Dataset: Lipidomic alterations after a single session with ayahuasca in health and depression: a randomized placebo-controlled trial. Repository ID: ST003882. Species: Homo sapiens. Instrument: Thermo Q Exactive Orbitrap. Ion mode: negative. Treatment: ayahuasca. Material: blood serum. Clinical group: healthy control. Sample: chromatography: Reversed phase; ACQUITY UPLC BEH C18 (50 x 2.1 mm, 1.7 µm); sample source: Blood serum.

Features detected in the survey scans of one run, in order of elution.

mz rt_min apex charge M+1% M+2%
309.174 1.04 1.3e5 - - -
433.208 1.04 1.3e5 - - -
331.176 1.04 9.6e4 - - -
431.228 1.04 7.9e4 - - -
616.823 1.04 7.8e4 - - -
389.182 1.04 7.7e4 - - -
277.108 1.05 4.7e5 1 18 -
135.045 1.05 2.9e5 - - -
365.118 1.05 2.6e5 - - -
333.111 1.05 1.2e5 - - -
442.265 1.05 9.8e4 - - -
172.950 1.05 9.3e4 - - -
153.092 1.05 7.5e4 - - -
180.067 1.07 4.6e5 - - -
297.134 1.07 3.3e5 - - -
514.324 1.07 2.9e5 1 20 -
146.025 1.07 2.4e5 - - -
487.306 1.07 2.3e5 - - -
301.144 1.07 2.1e5 - - -
357.155 1.07 1.5e5 - - -
356.976 1.07 1.3e5 - - -
452.072 1.07 1.1e5 - - -
415.197 1.07 9.6e4 - - -
299.150 1.07 9.0e4 - - -
424.197 1.08 1.5e5 - - -
316.924 1.08 1.5e5 - - -
375.166 1.08 1.1e5 - - -
480.187 1.09 5.0e5 1 32 -
140.972 1.09 2.5e5 - - -
474.854 1.09 2.2e5 1 32 -
213.026 1.09 1.7e5 - - -
421.223 1.09 1.5e5 - - -
112.052 1.09 1.2e5 - - -
183.139 1.09 1.1e5 - - -
396.146 1.09 1.0e5 - - -
327.000 1.09 1.0e5 - - -
393.171 1.09 9.6e4 - - -
456.843 1.09 8.0e4 - - -
387.202 1.09 7.4e4 - - -
276.968 1.09 7.3e4 - - -
463.197 1.10 2.2e5 - - -
352.949 1.10 1.3e5 - - -
285.086 1.10 1.3e5 - - -
254.907 1.10 1.1e5 - - -
353.200 1.10 1.1e5 - - -
527.205 1.10 7.9e4 - - -
165.041 1.12 1.7e5 - - -
234.976 1.12 1.3e5 - - -
572.805 1.12 1.2e5 - - -
875.383 1.12 1.1e5 - - -
654.808 1.12 1.1e5 - - -
237.950 1.12 9.1e4 - - -
275.971 1.12 8.6e4 - - -
417.192 1.12 7.8e4 - - -
496.890 1.13 1.5e5 - - -
332.884 1.13 1.5e5 - - -
373.187 1.13 1.0e5 - - -
225.113 1.13 8.2e4 - - -
388.029 1.13 7.6e4 - - -
150.989 1.13 7.4e4 - - -
491.229 1.14 1.9e5 - - -
125.900 1.14 1.2e5 - - -
172.965 1.14 8.7e4 - - -
229.144 1.14 7.9e4 - - -
158.061 1.14 7.3e4 - - -
519.223 1.15 4.5e5 1 33 -
116.072 1.15 3.0e5 - - -
212.090 1.15 2.4e5 - - -
556.857 1.15 1.5e5 - - -
146.971 1.15 1.4e5 - - -
313.119 1.15 1.1e5 - - -
357.974 1.15 9.1e4 - - -
164.072 1.17 3.8e5 - - -
376.891 1.17 1.5e5 - - -
170.043 1.17 1.1e5 - - -
334.993 1.17 1.1e5 - - -
352.929 1.17 8.6e4 - - -
456.143 1.18 1.2e5 - - -
246.075 1.18 8.2e4 - - -
429.124 1.18 7.2e4 - - -
140.973 1.19 2.0e5 - - -
196.059 1.19 1.4e5 - - -
197.155 1.19 1.2e5 - - -
172.965 1.19 8.4e4 - - -
114.056 1.20 2.8e5 - - -
410.162 1.20 1.4e5 - - -
198.075 1.20 1.3e5 - - -
835.392 1.22 4.4e5 1 53 15
407.187 1.22 1.1e5 - - -
512.838 1.22 1.0e5 - - -
300.912 1.22 9.5e4 - - -
146.918 1.22 8.0e4 - - -
838.366 1.23 1.4e5 - - -
227.065 1.24 2.0e5 - - -
146.960 1.24 1.3e5 - - -
385.970 1.24 1.1e5 - - -
203.020 1.24 1.1e5 - - -
811.347 1.24 1.1e5 - - -
293.945 1.24 9.6e4 - - -
127.051 1.24 8.1e4 - - -
